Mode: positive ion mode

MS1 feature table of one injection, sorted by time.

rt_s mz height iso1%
950 563.539 2.1e1 -
950 649.646 2.0e1 -
951 632.611 3.1e1 -
951 591.574 2.7e1 -
951 616.564 2.1e1 -
951 500.524 1.0e1 -
951 527.549 1.0e1 -
951 149.934 1.0e1 -
951 527.408 6.1e0 -
951 590.564 3.8e1 -
951 524.523 3.1e1 -
951 284.914 2.6e1 -
951 644.613 2.6e1 -
951 384.353 1.8e1 -
951 102.094 1.4e1 -
951 313.269 1.1e1 -
951 137.966 9.5e0 -
952 927.257 2.2e1 -
952 539.535 1.8e1 -
952 682.621 1.5e1 -
952 691.703 1.4e1 -
952 509.486 1.2e1 -
952 618.607 3.4e1 -
953 406.335 3.4e1 -
953 631.600 2.6e1 -
953 551.540 2.4e1 -
953 142.992 2.2e1 -
953 528.557 1.3e1 -
953 667.621 1.3e1 -
953 136.024 1.1e1 -
953 510.493 2.8e1 -
953 635.647 2.0e1 -
953 561.538 1.9e1 -
953 103.961 1.6e1 -
953 718.720 1.6e1 -
953 665.669 1.4e1 -
953 697.634 1.1e1 -
953 497.499 1.0e1 -
953 841.513 1.0e1 -
954 186.988 2.6e1 -
954 140.999 3.6e1 -
954 650.663 3.4e1 -
954 630.603 2.7e1 -
954 588.553 2.5e1 -
954 508.498 2.0e1 -
954 586.533 1.8e1 -
954 569.587 1.7e1 -
954 663.460 8.1e0 -
955 648.640 2.8e1 -
955 533.490 1.8e1 -
955 553.552 2.6e1 -
955 145.956 1.3e1 -
955 655.564 9.7e0 -
956 590.569 3.3e1 -
956 636.642 3.1e1 -
956 619.602 2.3e1 -
956 165.996 1.0e1 -
956 156.990 6.2e0 -
956 538.538 3.6e1 -
956 574.539 2.8e1 -
956 628.582 2.4e1 -
956 512.522 2.2e1 -
956 577.553 1.8e1 -
956 114.020 1.3e1 -
956 157.081 1.2e1 -
956 716.217 1.1e1 -
957 582.594 3.9e1 -
957 540.559 2.7e1 -
957 616.589 2.5e1 -
957 579.574 2.5e1 -
957 674.660 2.3e1 -
957 589.561 1.8e1 -
957 643.613 1.5e1 -
957 182.970 3.7e1 -
957 563.552 2.1e1 -
957 547.506 1.4e1 -
957 573.526 1.2e1 -
957 105.956 1.0e1 -
958 568.579 3.4e1 -
958 646.645 2.9e1 -
958 661.650 2.0e1 -
958 496.488 1.9e1 -
958 686.657 1.5e1 -
958 101.508 1.2e1 -
958 648.650 3.2e1 -
958 339.352 1.8e1 -
958 696.649 1.6e1 -
959 406.339 2.2e1 -
959 508.486 1.8e1 -
959 636.657 3.2e1 -
959 624.647 2.7e1 -
959 575.546 1.8e1 -
959 480.442 1.0e1 -
959 149.025 1.0e1 -
960 604.578 3.4e1 -
960 635.617 2.3e1 -
960 927.224 1.5e1 -
960 602.576 3.6e1 -
960 676.669 2.9e1 -
960 677.691 1.4e1 -
961 146.983 3.0e1 -
961 141.001 2.6e1 -
961 519.480 1.1e1 -
961 606.592 3.9e1 -
961 646.621 3.6e1 -
961 688.667 2.4e1 -
961 244.892 1.0e1 -
962 610.616 3.3e1 -
962 672.645 1.9e1 -
962 674.649 2.4e1 -
962 182.191 1.9e1 -
962 667.695 1.6e1 -
962 600.550 1.5e1 -
962 509.489 1.2e1 -
962 136.030 9.1e0 -
963 596.616 3.2e1 -
963 549.524 1.8e1 -
963 391.282 1.3e1 -
963 217.110 1.2e1 -
963 158.962 6.1e0 -
963 609.613 2.9e1 -
963 567.564 2.4e1 -
963 694.689 2.3e1 -
964 595.590 2.5e1 -
964 569.596 2.4e1 -
964 245.884 2.1e1 -
964 715.184 1.6e1 -
964 706.754 1.3e1 -
964 643.566 1.2e1 -
964 552.547 3.7e1 -
964 563.521 2.1e1 -
964 551.528 2.0e1 -
964 339.358 1.9e1 -
964 286.905 9.1e0 -
964 241.885 7.8e0 -
964 383.309 6.8e0 -
965 616.589 2.9e1 -
965 603.565 2.9e1 -
965 498.514 1.4e1 -
965 703.682 1.1e1 -
966 578.576 3.7e1 -
966 182.967 2.9e1 -
966 631.599 2.0e1 -
966 684.633 1.7e1 -
966 550.533 3.3e1 -
966 630.597 2.6e1 -
966 510.513 2.2e1 -
966 640.565 1.3e1 -
966 165.993 9.5e0 -
966 744.726 9.3e0 -
967 562.531 3.4e1 -
967 553.562 2.2e1 -
967 605.585 2.6e1 -
967 273.170 2.4e1 -
967 549.532 1.3e1 -
967 627.571 1.2e1 -
968 245.888 2.0e1 -
968 512.527 2.0e1 -
968 628.572 1.8e1 -
968 481.468 6.1e0 -
968 568.590 3.8e1 -
968 634.632 3.7e1 -
968 590.567 3.4e1 -
968 145.957 2.1e1 -
968 718.691 1.8e1 -
968 100.015 1.5e1 -
969 646.633 3.8e1 -
969 610.635 2.9e1 -
969 141.989 2.2e1 -
969 675.655 2.0e1 -
969 149.025 1.8e1 -
969 170.099 1.5e1 -
969 600.557 2.5e1 -
969 579.569 2.3e1 -
969 684.666 1.6e1 -
969 136.027 1.5e1 -
969 584.522 1.0e1 -
970 676.677 2.6e1 -
970 563.535 2.2e1 -
970 171.152 9.1e0 -
970 110.021 7.1e0 -
970 102.130 3.0e1 -
970 658.628 2.6e1 -
970 498.503 2.1e1 -
970 572.512 2.0e1 -
970 487.358 1.4e1 -
970 301.143 9.6e0 -
971 618.601 3.3e1 -
971 526.532 2.4e1 -
971 663.669 1.9e1 -
971 284.920 1.7e1 -
971 492.463 1.3e1 -
971 112.090 1.2e1 -
971 101.972 5.1e0 -
971 552.554 3.9e1 -
971 652.660 3.0e1 -
971 595.597 2.7e1 -
971 746.735 9.1e0 -
971 740.702 9.1e0 -
972 630.599 3.9e1 -
972 605.569 2.8e1 -
972 577.554 2.7e1 -
972 182.193 2.4e1 -
972 526.548 2.2e1 -
972 508.488 1.6e1 -
972 105.956 1.1e1 -
972 706.702 1.9e1 -
972 217.106 1.2e1 -
973 534.499 2.2e1 -
973 732.748 1.2e1 -
973 554.560 3.6e1 -
973 550.541 3.1e1 -
974 553.546 2.4e1 -
974 544.474 1.1e1 -
974 568.585 3.8e1 -
974 145.959 2.2e1 -
975 646.640 2.7e1 -
975 609.622 2.5e1 -
975 182.969 2.1e1 -
975 523.492 1.3e1 -
975 506.485 1.3e1 -
975 493.463 9.1e0 -
975 604.580 3.7e1 -
975 581.604 3.4e1 -
975 624.641 3.1e1 -
975 591.558 2.6e1 -
975 567.569 2.5e1 -
975 539.542 1.7e1 -
975 453.796 1.6e1 -
975 546.506 1.2e1 -
976 636.648 3.5e1 -
976 536.522 2.7e1 -
976 186.978 1.7e1 -
976 495.471 1.6e1 -
976 648.647 2.8e1 -
976 567.569 2.5e1 -
977 604.593 3.5e1 -
977 621.604 3.0e1 -
977 603.560 1.8e1 -
977 686.629 1.7e1 -
977 146.981 3.7e1 -
977 562.529 3.0e1 -
977 702.682 1.6e1 -
977 301.161 1.1e1 -
978 564.557 3.6e1 -
978 575.540 1.9e1 -
978 142.993 1.2e1 -
978 538.540 3.4e1 -
978 596.612 3.3e1 -
978 588.559 3.1e1 -
978 657.616 1.7e1 -
978 149.028 1.2e1 -
979 588.547 2.8e1 -
979 651.654 1.9e1 -
979 542.578 1.6e1 -
979 693.597 1.0e1 -
979 578.567 3.6e1 -
979 581.591 2.9e1 -
979 598.511 1.4e1 -
979 747.701 8.1e0 -
980 608.607 3.9e1 -
980 143.962 3.8e1 -
980 184.986 3.4e1 -
980 552.545 2.9e1 -
980 610.187 2.6e1 -
980 157.089 1.0e1 -
980 681.669 1.7e1 -
980 521.485 1.5e1 -
980 518.489 1.1e1 -
981 595.593 3.1e1 -
981 215.131 1.7e1 -
981 547.508 1.5e1 -
981 186.987 1.4e1 -
981 722.724 1.3e1 -
981 115.971 6.9e0 -
981 638.646 3.5e1 -
981 648.631 3.0e1 -
981 540.547 2.8e1 -
981 243.888 2.2e1 -
981 102.087 2.0e1 -
981 539.541 1.9e1 -
981 112.117 7.1e0 -
982 663.645 2.3e1 -
982 682.629 1.9e1 -
982 498.501 1.4e1 -
982 149.028 1.3e1 -
982 484.497 1.0e1 -
982 590.577 3.1e1 -
982 536.528 2.9e1 -
983 184.995 2.5e1 -
983 532.496 1.0e1 -
983 113.020 1.0e1 -
983 536.515 3.0e1 -
983 524.520 3.0e1 -
983 112.089 1.4e1 -
983 685.633 1.0e1 -
984 624.637 2.9e1 -
984 243.892 2.4e1 -
984 666.677 1.9e1 -
984 182.963 1.6e1 -
984 618.599 3.3e1 -
984 644.622 2.9e1 -
984 699.630 2.2e1 -
984 721.369 1.0e1 -
985 566.557 3.4e1 -
985 644.606 2.7e1 -
985 522.521 2.1e1 -
985 506.472 1.2e1 -
985 604.585 3.2e1 -
985 111.525 1.7e1 -
985 391.295 1.7e1 -
985 547.491 1.5e1 -
985 339.355 1.5e1 -
985 145.961 1.5e1 -
985 526.425 1.3e1 -
985 101.507 1.0e1 -
986 413.278 1.7e1 -
986 839.666 7.7e0 -
986 142.998 7.1e0 -
986 105.956 1.7e1 -
986 141.987 1.5e1 -
986 573.521 1.5e1 -
986 532.487 1.4e1 -
986 124.088 1.2e1 -
986 355.294 9.1e0 -
986 789.622 7.5e0 -
987 605.573 2.8e1 -
987 563.535 2.3e1 -
987 625.196 1.3e1 -
987 505.434 7.1e0 -
987 564.551 3.3e1 -
987 593.584 2.5e1 -
987 551.529 1.9e1 -
988 580.583 3.8e1 -
988 610.623 3.1e1 -
988 636.644 2.7e1 -
988 526.538 1.7e1 -
988 602.562 2.4e1 -
988 659.621 2.1e1 -
988 136.025 1.2e1 -
989 453.793 1.6e1 -
989 603.555 2.4e1 -
989 102.093 1.6e1 -
989 355.301 9.1e0 -
990 622.626 3.2e1 -
990 184.985 2.7e1 -
990 548.526 2.3e1 -
990 635.625 2.2e1 -
990 495.466 8.1e0 -
990 644.607 2.8e1 -
990 550.545 2.8e1 -
990 182.196 2.5e1 -
990 526.418 1.6e1 -
990 519.465 1.5e1 -
990 689.680 1.4e1 -
990 717.665 1.1e1 -
991 642.587 2.3e1 -
991 643.588 2.0e1 -
991 512.524 1.7e1 -
991 136.028 1.4e1 -
991 582.591 3.4e1 -
991 604.589 2.7e1 -
991 579.569 2.4e1 -
991 658.626 1.9e1 -
991 170.098 1.5e1 -
991 124.090 1.0e1 -
992 619.595 2.7e1 -
992 602.552 2.5e1 -
992 649.636 2.0e1 -
992 574.536 1.9e1 -
992 521.472 1.4e1 -
992 111.517 1.3e1 -
992 638.661 2.9e1 -
992 139.992 2.1e1 -
992 761.694 9.6e0 -
993 578.571 3.1e1 -
993 103.958 2.7e1 -
993 184.991 2.6e1 -
993 692.705 2.2e1 -
993 553.557 1.7e1 -
993 597.597 1.3e1 -
993 157.083 1.2e1 -
993 647.628 2.4e1 -
993 143.965 2.0e1 -
993 744.729 1.5e1 -
993 443.331 1.4e1 -
993 301.148 1.0e1 -
994 566.566 3.4e1 -
994 607.596 3.3e1 -
994 538.537 3.0e1 -
994 646.618 2.7e1 -
994 510.501 2.1e1 -
994 215.130 1.9e1 -
994 508.491 1.9e1 -
994 547.507 1.6e1 -
994 769.569 1.3e1 -
994 140.997 1.1e1 -
994 111.527 8.1e0 -
994 768.549 3.2e1 -
994 532.480 1.6e1 -
